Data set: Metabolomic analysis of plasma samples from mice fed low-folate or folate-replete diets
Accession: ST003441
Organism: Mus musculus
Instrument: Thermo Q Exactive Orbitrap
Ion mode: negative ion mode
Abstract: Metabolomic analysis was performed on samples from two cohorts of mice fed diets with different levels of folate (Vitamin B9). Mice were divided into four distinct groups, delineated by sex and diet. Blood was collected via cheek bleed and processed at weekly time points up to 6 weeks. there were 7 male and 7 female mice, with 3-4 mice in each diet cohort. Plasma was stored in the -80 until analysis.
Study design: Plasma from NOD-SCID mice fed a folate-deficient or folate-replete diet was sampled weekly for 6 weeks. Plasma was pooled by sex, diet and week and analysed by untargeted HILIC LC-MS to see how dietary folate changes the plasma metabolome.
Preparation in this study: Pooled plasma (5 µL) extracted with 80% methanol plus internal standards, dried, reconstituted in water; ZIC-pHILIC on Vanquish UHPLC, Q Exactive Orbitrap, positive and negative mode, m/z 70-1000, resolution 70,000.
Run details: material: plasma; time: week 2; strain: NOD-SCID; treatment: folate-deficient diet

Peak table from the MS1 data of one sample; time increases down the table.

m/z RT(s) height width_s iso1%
218.811 553 1.3e5 15 -
147.066 553 1.0e5 6 -
249.047 553 6.1e4 5 -
215.070 553 5.8e4 12 -
120.997 553 4.9e4 14 -
118.041 553 3.9e4 5 -
554.160 554 3.6e5 25 -
444.087 554 3.2e5 28 -
227.104 554 8.9e4 12 -
265.020 554 8.7e4 17 -
294.180 554 7.0e4 96 -
280.926 554 6.5e4 9 -
367.069 554 5.5e4 13 -
158.127 554 5.4e4 47 -
266.071 554 5.3e4 9 -
888.221 554 4.9e4 9 -
331.125 554 4.9e4 8 -
203.021 555 3.4e5 9 -
300.121 555 2.3e5 14 -
264.161 555 1.2e5 14 -
303.140 555 1.1e5 15 -
503.146 555 8.9e4 10 -
807.291 555 8.2e4 14 -
402.166 555 6.8e4 9 -
159.078 555 6.0e4 8 -
123.009 555 4.9e4 36 -
84.009 555 4.6e4 40 -
295.228 555 3.6e4 14 -
535.157 556 2.8e5 7 23
239.065 556 2.7e5 9 -
356.150 556 2.7e5 10 -
139.007 556 2.5e5 10 -
187.109 556 2.3e5 8 -
288.076 556 2.3e5 9 -
322.114 556 1.7e5 8 -
227.065 556 1.2e5 9 -
238.987 556 1.1e5 9 -
101.072 556 7.7e4 10 -
94.982 556 7.1e4 14 -
534.160 556 6.8e4 7 -
857.523 556 6.1e4 14 -
260.078 556 4.7e4 6 -
125.900 557 4.2e5 9 -
481.165 557 3.2e5 7 -
108.013 557 3.0e5 9 -
187.073 557 2.8e5 8 -
367.082 557 2.8e5 31 -
495.165 557 2.5e5 8 -
333.112 557 1.8e5 7 -
276.064 557 1.5e5 8 -
252.055 557 1.5e5 8 -
385.093 557 1.3e5 9 -
403.103 557 1.2e5 9 -
261.055 557 1.1e5 9 -
205.018 557 1.1e5 10 -
281.028 557 1.0e5 10 -
145.052 557 9.1e4 9 -
146.025 557 7.8e4 38 -
548.060 557 7.6e4 8 -
475.148 557 7.1e4 6 -
113.061 557 7.0e4 32 -
127.077 557 7.0e4 13 -
523.061 557 6.1e4 9 -
365.136 557 5.9e4 12 -
232.083 557 5.8e4 10 -
116.935 557 5.6e4 32 -
329.097 557 5.3e4 10 -
417.189 557 4.3e4 17 -
285.035 557 4.3e4 7 -
228.000 557 3.5e4 9 -
360.012 558 3.0e5 14 -
125.036 558 2.6e5 12 -
329.088 558 1.7e5 8 -
459.170 558 1.6e5 8 -
231.099 558 1.1e5 15 -
438.985 558 1.1e5 13 -
183.018 558 1.0e5 13 -
291.132 558 8.4e4 7 -
181.966 558 7.5e4 8 -
494.168 558 7.5e4 7 -
242.052 558 6.3e4 10 -
205.160 558 6.2e4 23 -
436.114 558 6.0e4 12 -
197.022 558 4.0e4 10 -
82.030 558 3.7e4 14 -
380.073 558 3.7e4 10 -
109.041 560 4.0e5 12 -
319.028 560 3.2e5 8 -
79.957 560 3.0e5 8 -
124.002 560 3.0e5 3 -
202.073 560 2.0e5 12 -
127.898 560 1.8e5 70 -
124.001 560 1.5e5 5 -
140.072 560 1.1e5 71 -
514.102 560 1.0e5 8 -
103.999 560 9.3e4 16 -
203.057 560 6.0e4 24 -
364.038 560 5.5e4 7 -
158.046 560 5.2e4 9 -
155.072 560 4.8e4 54 -
250.039 560 4.7e4 10 -
95.976 560 4.4e4 7 -
432.130 561 4.4e5 7 17
286.061 561 4.1e5 9 9
335.096 561 3.9e5 24 12
142.999 561 3.7e5 14 -
458.126 561 3.0e5 8 -
460.110 561 2.6e5 7 -
173.010 561 2.0e5 17 -
221.801 561 1.9e5 75 -
188.105 561 1.5e5 9 -
308.033 561 1.3e5 7 -
166.018 561 1.3e5 9 -
378.089 561 8.0e4 20 -
872.607 561 7.5e4 95 -
319.079 561 6.7e4 9 -
822.582 561 4.7e4 107 -
169.124 561 4.3e4 12 -
487.179 562 4.8e5 9 18
125.900 562 4.0e5 50 -
439.056 562 2.2e5 8 -
492.121 562 1.8e5 10 -
145.109 562 1.4e5 7 -
145.017 562 1.1e5 8 -
363.075 562 1.1e5 12 -
145.098 562 9.2e4 14 -
417.062 562 8.9e4 8 -
607.107 562 8.8e4 8 -
110.025 562 7.6e4 17 -
123.995 562 6.5e4 16 -
305.075 562 5.9e4 17 -
123.977 562 5.0e4 6 -
433.039 562 4.5e4 7 -
418.002 563 2.6e5 19 -
124.014 563 2.1e5 17 -
128.997 563 1.1e5 231 -
270.077 563 9.0e4 9 -
482.093 563 7.7e4 9 -
485.026 563 5.7e4 15 -
184.062 563 4.5e4 74 -
118.041 563 3.9e4 28 -
124.015 564 1.5e5 14 -
211.098 564 6.1e4 12 -
280.237 564 5.5e4 23 -
219.182 564 4.0e4 9 -
174.017 565 4.8e5 20 -
124.044 565 2.5e5 8 -
486.023 565 2.1e5 15 25
115.004 565 1.6e5 21 -
396.007 565 1.5e5 15 -
316.035 565 1.2e5 14 -
654.175 565 7.5e4 13 -
377.003 565 6.3e4 17 -
398.004 565 5.9e4 10 -
894.592 565 5.5e4 60 -
221.183 565 5.1e4 41 -
795.047 565 4.5e4 7 -
239.060 565 4.1e4 47 -
299.026 565 3.9e4 25 -
379.083 567 1.3e5 17 -
793.049 567 9.8e4 12 -
396.020 567 9.6e4 12 -
529.159 567 8.3e4 14 -
187.062 567 8.2e4 37 -
259.013 567 6.1e4 17 -
95.025 567 5.4e4 20 -
585.127 567 5.3e4 13 -
613.123 567 5.1e4 13 -
185.046 567 4.4e4 33 -
710.142 567 3.9e4 9 -
377.087 568 4.6e5 20 -
521.034 568 3.9e5 14 13
749.087 568 2.7e5 9 23
624.070 568 2.6e5 10 23
218.067 568 1.8e5 12 -
874.103 568 1.5e5 9 -
896.083 568 1.2e5 10 33
374.037 568 1.2e5 9 -
259.058 568 8.4e4 8 -
876.098 568 6.4e4 8 -
537.007 568 5.3e4 9 -
648.048 568 3.9e4 10 -
173.082 568 3.6e4 46 -
807.109 568 3.5e4 14 -
771.069 569 2.0e5 10 22
646.052 569 2.0e5 10 -
164.000 569 1.4e5 19 -
461.157 569 1.1e5 9 -
239.141 569 1.1e5 186 -
168.082 569 1.0e5 283 -
918.063 569 6.8e4 10 -
843.566 569 6.4e4 30 -
648.078 569 5.7e4 12 -
100.041 569 5.6e4 31 -
307.068 569 5.5e4 13 -
182.965 569 5.1e4 10 -
845.581 569 4.9e4 86 -
841.174 569 4.7e4 7 -
411.984 569 4.6e4 16 -
363.092 569 4.4e4 19 -
